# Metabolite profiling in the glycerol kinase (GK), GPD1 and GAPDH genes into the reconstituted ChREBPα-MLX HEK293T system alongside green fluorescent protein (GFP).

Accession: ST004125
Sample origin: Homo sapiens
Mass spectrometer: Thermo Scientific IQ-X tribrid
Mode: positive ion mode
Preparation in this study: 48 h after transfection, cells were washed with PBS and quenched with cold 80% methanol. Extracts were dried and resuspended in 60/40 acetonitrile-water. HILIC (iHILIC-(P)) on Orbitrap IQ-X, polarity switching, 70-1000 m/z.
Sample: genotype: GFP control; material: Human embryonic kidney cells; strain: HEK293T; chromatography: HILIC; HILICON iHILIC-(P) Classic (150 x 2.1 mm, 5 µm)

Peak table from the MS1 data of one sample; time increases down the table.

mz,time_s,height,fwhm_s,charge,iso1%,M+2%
858.688,904,8.7e4,7,-,-,-
774.707,904,8.4e4,9,-,-,-
938.725,904,6.2e4,7,-,-,-
770.760,904,5.9e4,9,-,-,-
730.715,904,5.1e4,6,-,-,-
854.742,904,4.8e4,7,-,-,-
916.743,904,4.5e4,9,-,-,-
287.245,904,4.0e4,12,-,-,-
670.741,904,3.5e4,6,-,-,-
832.759,904,3.4e4,9,-,-,-
518.788,906,5.4e5,9,1,6,15
584.760,906,5.2e5,7,1,6,16
312.893,906,3.1e5,12,-,-,-
562.778,906,2.3e5,9,-,-,-
668.742,906,2.1e5,7,-,-,-
268.903,906,2.0e5,12,-,-,-
646.760,906,1.6e5,7,-,-,-
624.779,906,1.4e5,9,-,-,-
706.698,906,1.4e5,7,-,-,-
686.778,906,1.1e5,9,-,-,-
602.796,906,8.9e4,9,-,-,-
812.662,906,8.3e4,6,-,-,-
852.681,906,7.2e4,7,-,-,-
790.681,906,7.1e4,6,-,-,-
664.796,906,6.9e4,9,-,-,-
830.699,906,6.1e4,7,-,-,-
226.911,906,5.7e4,12,-,-,-
452.816,906,5.3e4,7,-,-,-
332.896,906,5.1e4,10,-,-,-
792.743,906,5.0e4,6,-,-,-
874.663,906,4.9e4,6,-,-,-
748.778,906,4.7e4,10,-,-,-
786.734,906,4.4e4,6,-,-,-
266.923,906,3.7e4,10,-,-,-
626.752,906,3.7e4,7,-,-,-
746.688,906,3.6e4,6,-,-,-
564.777,906,3.5e4,6,-,-,-
600.734,907,3.4e5,7,1,7,24
534.762,907,3.4e5,9,-,-,-
434.831,907,2.5e5,9,-,-,-
456.813,907,2.3e5,10,-,-,-
228.910,907,1.9e5,12,-,-,-
684.716,907,1.7e5,7,-,-,-
578.752,907,1.7e5,7,-,-,-
540.796,907,1.5e5,9,-,-,-
662.734,907,1.3e5,7,-,-,-
518.813,907,1.2e5,9,-,-,-
640.726,907,1.2e5,7,-,-,-
640.753,907,1.0e5,7,-,-,-
558.832,907,9.8e4,10,-,-,-
722.672,907,9.7e4,7,-,-,-
746.717,907,9.3e4,7,-,-,-
724.734,907,9.2e4,7,-,-,-
768.699,907,8.8e4,7,-,-,-
702.752,907,8.5e4,9,-,-,-
580.815,907,8.2e4,10,-,-,-
536.760,907,7.8e4,7,-,-,-
680.770,907,7.3e4,7,-,-,-
346.852,907,7.2e4,9,-,-,-
868.654,907,5.8e4,6,-,-,-
806.655,907,5.7e4,6,-,-,-
160.892,907,4.7e4,15,-,-,-
828.637,907,4.4e4,6,-,-,-
642.725,907,3.6e4,6,-,-,-
350.849,909,6.1e5,9,1,3,15
240.887,909,3.1e5,11,-,-,-
616.708,909,2.8e5,6,-,-,-
80.954,909,2.6e5,14,-,-,-
550.736,909,2.4e5,7,-,-,-
328.867,909,2.3e5,9,-,-,-
472.787,909,2.1e5,7,-,-,-
450.805,909,2.0e5,7,-,-,-
594.726,909,1.7e5,6,-,-,-
430.796,909,1.7e5,9,-,-,-
122.946,909,1.5e5,14,-,-,-
496.832,909,1.5e5,9,-,-,-
496.768,909,1.4e5,7,-,-,-
700.690,909,1.4e5,7,-,-,-
678.708,909,1.3e5,6,-,-,-
534.788,909,1.1e5,9,-,-,-
716.664,909,1.1e5,7,-,-,-
596.788,909,1.0e5,7,-,-,-
556.770,909,9.7e4,7,-,-,-
618.770,909,9.4e4,9,-,-,-
284.877,909,9.0e4,9,-,-,-
656.727,909,9.0e4,7,-,-,-
718.726,909,8.1e4,7,-,-,-
762.691,909,7.8e4,7,-,-,-
634.744,909,7.5e4,7,-,-,-
552.734,909,7.4e4,7,-,-,-
738.646,909,7.2e4,6,-,-,-
696.744,909,6.9e4,7,-,-,-
79.990,909,6.6e4,14,-,-,-
800.647,909,6.4e4,7,-,-,-
784.672,909,6.4e4,7,-,-,-
656.700,909,6.2e4,7,-,-,-
618.707,909,6.2e4,6,-,-,-
778.665,909,5.9e4,6,-,-,-
740.709,909,5.9e4,6,-,-,-
474.786,909,5.3e4,6,-,-,-
846.673,909,4.9e4,6,-,-,-
886.684,909,4.6e4,12,-,-,-
242.885,909,4.6e4,11,-,-,-
580.751,909,4.4e4,6,-,-,-
890.636,909,4.3e4,6,-,-,-
702.689,909,4.2e4,6,-,-,-
844.612,909,4.2e4,6,-,-,-
718.663,909,3.9e4,7,-,-,-
596.725,909,3.7e4,6,-,-,-
510.743,910,5.0e5,7,-,-,-
444.771,910,4.9e5,8,-,-,-
366.823,910,4.3e5,9,-,-,-
488.761,910,1.9e5,8,-,-,-
244.884,910,1.8e5,11,-,-,-
466.779,910,1.8e5,9,-,-,-
512.806,910,1.6e5,7,-,-,-
632.682,910,1.5e5,7,-,-,-
446.770,910,1.4e5,8,-,-,-
566.710,910,1.4e5,8,-,-,-
512.742,910,1.4e5,7,-,-,-
528.780,910,1.2e5,9,-,-,-
574.806,910,1.2e5,7,-,-,-
610.700,910,1.2e5,8,-,-,-
428.824,910,1.1e5,9,-,-,-
612.762,910,1.0e5,9,-,-,-
734.700,910,9.9e4,6,-,-,-
590.780,910,9.6e4,9,-,-,-
368.821,910,9.6e4,9,-,-,-
694.682,910,9.1e4,7,-,-,-
550.762,910,8.9e4,9,-,-,-
160.908,910,8.9e4,14,-,-,-
572.744,910,8.8e4,6,-,-,-
732.638,910,7.8e4,8,-,-,-
634.680,910,6.7e4,7,-,-,-
588.718,910,6.6e4,8,-,-,-
672.701,910,6.5e4,6,-,-,-
490.760,910,5.9e4,8,-,-,-
568.708,910,5.8e4,6,-,-,-
772.656,910,5.6e4,6,-,-,-
756.682,910,5.5e4,6,-,-,-
794.639,910,4.9e4,6,-,-,-
612.698,910,4.7e4,6,-,-,-
754.620,910,4.6e4,6,-,-,-
346.839,910,4.3e4,8,-,-,-
452.803,910,4.0e4,6,-,-,-
816.621,910,3.7e4,6,-,-,-
734.637,910,3.6e4,6,-,-,-
530.778,910,3.5e4,9,-,-,-
246.882,910,3.4e4,8,-,-,-
404.779,912,6.4e5,9,1,3,31
382.797,912,4.4e5,9,-,-,-
526.717,912,3.4e5,8,-,-,-
460.745,912,2.9e5,8,-,-,-
344.841,912,1.9e5,9,-,-,-
504.735,912,1.6e5,9,-,-,-
528.716,912,1.3e5,8,-,-,-
384.795,912,1.2e5,11,-,-,-
444.797,912,1.2e5,9,-,-,-
628.736,912,1.1e5,8,-,-,-
648.656,912,1.1e5,8,-,-,-
462.743,912,1.1e5,8,-,-,-
626.674,912,1.0e5,8,-,-,-
544.689,912,9.8e4,9,-,-,-
566.736,912,8.9e4,8,-,-,-
164.898,912,7.6e4,11,-,-,-
582.684,912,7.6e4,8,-,-,-
666.692,912,7.2e4,8,-,-,-
650.718,912,6.9e4,8,-,-,-
710.656,912,6.9e4,6,-,-,-
750.674,912,6.8e4,8,-,-,-
748.612,912,6.6e4,5,-,-,-
712.718,912,6.5e4,8,-,-,-
506.733,912,5.8e4,8,-,-,-
468.778,912,5.5e4,8,-,-,-
688.674,912,5.5e4,8,-,-,-
286.836,912,5.3e4,9,-,-,-
726.630,912,5.1e4,8,-,-,-
788.630,912,4.6e4,6,-,-,-
650.654,912,4.6e4,6,-,-,-
584.682,912,4.3e4,6,-,-,-
628.672,912,4.1e4,8,-,-,-
200.883,912,4.0e4,11,-,-,-
752.672,912,3.9e4,5,-,-,-
630.735,912,3.8e4,8,-,-,-
834.657,912,3.7e4,6,-,-,-
850.631,912,3.4e4,8,-,-,-
260.858,913,4.2e5,11,-,-,-
420.753,913,4.0e5,9,-,-,-
542.691,913,2.2e5,9,-,-,-
476.719,913,1.6e5,9,-,-,-
482.753,913,1.5e5,9,-,-,-
422.751,913,1.4e5,9,-,-,-
544.754,913,1.2e5,9,-,-,-
520.709,913,1.1e5,8,-,-,-
262.856,913,9.9e4,11,-,-,-
606.754,913,9.4e4,11,-,-,-
160.895,913,9.3e4,8,-,-,-
766.648,913,7.3e4,8,-,-,-
664.630,913,6.8e4,8,-,-,-
302.810,913,6.7e4,9,-,-,-
